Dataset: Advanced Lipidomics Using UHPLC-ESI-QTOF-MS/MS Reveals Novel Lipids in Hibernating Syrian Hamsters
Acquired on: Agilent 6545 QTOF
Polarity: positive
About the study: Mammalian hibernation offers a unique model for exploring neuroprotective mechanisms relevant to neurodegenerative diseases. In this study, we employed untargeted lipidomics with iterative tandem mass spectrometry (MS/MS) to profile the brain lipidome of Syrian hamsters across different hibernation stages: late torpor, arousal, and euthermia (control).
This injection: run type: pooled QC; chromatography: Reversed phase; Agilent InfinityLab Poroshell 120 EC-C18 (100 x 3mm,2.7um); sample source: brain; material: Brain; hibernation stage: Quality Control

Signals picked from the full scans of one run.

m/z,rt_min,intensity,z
430.388,0.64,8.2e2,-
429.290,0.67,1.8e3,-
443.305,0.67,1.7e3,-
423.337,0.67,1.5e3,-
395.304,0.67,1.5e3,-
409.320,0.67,1.2e3,-
457.321,0.67,9.3e2,-
343.054,0.69,8.4e3,-
158.045,0.69,6.0e3,-
540.447,0.69,1.2e3,-
277.104,0.71,5.7e3,-
205.082,0.71,5.5e3,-
241.081,0.71,5.1e3,-
299.124,0.71,2.5e3,-
204.087,0.71,2.2e3,-
146.118,0.72,7.6e3,-
283.019,0.72,6.6e3,-
204.123,0.72,4.2e3,-
164.127,0.72,4.1e3,-
348.071,0.72,3.7e3,-
127.039,0.72,2.9e3,-
109.029,0.72,2.6e3,-
202.108,0.72,2.0e3,-
139.050,0.72,2.0e3,-
112.051,0.72,2.0e3,-
313.029,0.72,1.8e3,-
159.077,0.72,1.3e3,-
368.041,0.72,1.2e3,-
210.113,0.72,8.0e2,-
652.412,0.74,6.7e3,-
178.009,0.74,5.9e3,-
696.438,0.74,5.0e3,-
291.070,0.74,4.3e3,-
148.005,0.74,3.8e3,-
249.155,0.74,3.0e3,-
241.155,0.74,2.4e3,-
184.096,0.74,1.6e3,-
115.050,0.74,1.5e3,-
112.896,0.76,6.0e3,-
265.212,0.76,5.9e3,-
152.023,0.76,5.7e3,-
169.059,0.76,5.5e3,-
215.964,0.76,5.5e3,-
388.254,0.76,5.1e3,-
166.951,0.76,4.1e3,-
104.993,0.76,3.6e3,-
164.008,0.76,3.1e3,-
193.983,0.76,3.1e3,-
140.068,0.76,2.9e3,-
229.980,0.76,2.6e3,-
114.893,0.76,2.6e3,-
203.932,0.76,2.6e3,-
296.066,0.76,2.2e3,-
120.966,0.76,1.5e3,-
282.049,0.76,1.3e3,-
327.201,0.76,1.1e3,-
533.344,0.76,8.7e2,-
300.946,0.77,7.6e3,-
116.071,0.77,7.5e3,1
316.921,0.77,7.3e3,-
284.972,0.77,6.4e3,-
342.184,0.77,5.9e3,-
231.939,0.77,5.7e3,-
175.001,0.77,5.5e3,-
218.944,0.77,5.3e3,-
179.982,0.77,4.9e3,-
234.917,0.77,4.3e3,-
165.967,0.77,3.9e3,-
138.938,0.77,3.6e3,-
181.962,0.77,3.3e3,-
159.028,0.77,3.2e3,-
398.923,0.77,3.2e3,-
260.932,0.77,3.1e3,-
151.951,0.77,2.9e3,-
245.954,0.77,2.9e3,-
250.913,0.77,2.6e3,-
209.956,0.77,2.6e3,-
276.905,0.77,2.4e3,-
224.987,0.77,2.0e3,-
496.901,0.77,1.7e3,-
223.973,0.77,1.7e3,-
140.053,0.77,1.6e3,-
503.334,0.77,1.4e3,-
214.956,0.77,1.4e3,-
119.036,0.77,1.2e3,-
210.894,0.77,1.2e3,-
241.964,0.77,1.2e3,-
261.928,0.77,1.1e3,-
476.985,0.77,1.1e3,-
489.318,0.77,1.1e3,-
591.387,0.77,1.1e3,-
110.035,0.77,1.1e3,-
226.868,0.77,1.1e3,-
329.916,0.77,1.0e3,-
313.942,0.77,9.8e2,-
268.105,0.77,9.7e2,-
288.925,0.77,9.6e2,-
445.292,0.77,9.1e2,-
342.955,0.77,8.6e2,-
577.372,0.77,7.7e2,-
208.013,0.79,5.8e3,-
108.946,0.79,4.7e3,-
247.913,0.79,3.2e3,-
200.068,0.79,3.1e3,-
320.975,0.79,2.6e3,-
195.978,0.79,2.0e3,-
176.066,0.79,1.6e3,-
239.085,0.79,1.4e3,-
459.307,0.79,1.1e3,-
233.937,0.79,1.1e3,-
214.850,0.79,9.4e2,-
110.944,0.79,9.3e2,-
358.932,0.79,7.9e2,-
188.070,0.81,3.8e3,-
241.998,0.81,3.5e3,-
192.040,0.81,3.4e3,-
196.878,0.81,3.1e3,-
212.852,0.81,3.0e3,-
336.949,0.81,2.8e3,-
176.876,0.81,2.8e3,-
103.055,0.81,2.7e3,-
226.024,0.81,2.2e3,-
226.180,0.81,1.2e3,-
491.300,0.81,1.2e3,-
259.985,0.81,1.0e3,-
205.097,0.81,9.8e2,-
222.029,0.82,8.1e3,1
166.086,0.82,7.5e3,1
298.993,0.82,3.3e3,-
252.160,0.82,3.3e3,-
160.902,0.82,2.1e3,-
241.106,0.82,2.0e3,-
107.050,0.82,1.7e3,-
244.010,0.82,1.6e3,-
150.055,0.82,1.5e3,-
493.183,0.82,1.5e3,-
109.076,0.82,1.4e3,-
192.124,0.82,1.0e3,-
461.158,0.82,1.0e3,-
378.217,0.82,9.7e2,-
260.069,0.82,9.4e2,-
152.071,0.82,9.3e2,-
443.146,0.82,8.8e2,-
495.197,0.82,8.7e2,-
325.187,0.82,8.4e2,-
509.178,0.82,8.1e2,-
265.131,0.82,7.7e2,-
293.161,0.84,5.5e3,-
331.117,0.84,4.9e3,-
351.214,0.84,3.9e3,1
461.193,0.84,2.9e3,1
477.188,0.84,2.6e3,1
459.178,0.84,2.2e3,-
429.167,0.84,2.1e3,-
431.182,0.84,1.8e3,1
445.163,0.84,1.6e3,-
475.173,0.84,1.2e3,-
479.203,0.84,1.2e3,-
277.176,0.84,1.2e3,-
126.105,0.84,1.2e3,-
441.188,0.84,1.2e3,-
447.177,0.84,1.2e3,-
405.225,0.84,9.5e2,-
206.055,0.86,4.2e3,-
178.108,0.86,1.8e3,-
463.207,0.86,1.7e3,-
125.000,0.86,1.3e3,-
213.075,0.86,1.2e3,-
457.219,0.86,8.1e2,-
485.287,0.86,8.0e2,-
203.149,0.87,5.3e3,1
189.134,0.87,3.2e3,-
325.219,0.87,1.2e3,-
455.203,0.87,1.2e3,-
292.196,0.87,1.1e3,-
309.228,0.87,1.1e3,-
415.189,0.87,1.1e3,-
199.086,0.87,1.0e3,-
407.183,0.87,9.5e2,-
174.149,0.87,7.8e2,-
555.363,0.89,3.1e3,-
439.209,0.89,1.8e3,-
278.185,0.89,1.7e3,-
260.196,0.89,1.4e3,-
391.189,0.89,1.4e3,-
369.131,0.89,1.2e3,-
367.268,0.89,1.1e3,-
149.100,0.89,8.9e2,-
479.275,0.89,7.8e2,-
144.102,0.91,4.4e3,1
161.129,0.91,3.5e3,-
445.198,0.91,3.3e3,1
228.196,0.91,2.9e3,-
453.189,0.91,1.7e3,1
318.276,0.91,1.6e3,1
384.295,0.91,1.5e3,-
252.168,0.91,1.2e3,-
443.184,0.91,1.0e3,-
359.220,0.91,9.1e2,-
463.280,0.91,8.9e2,-
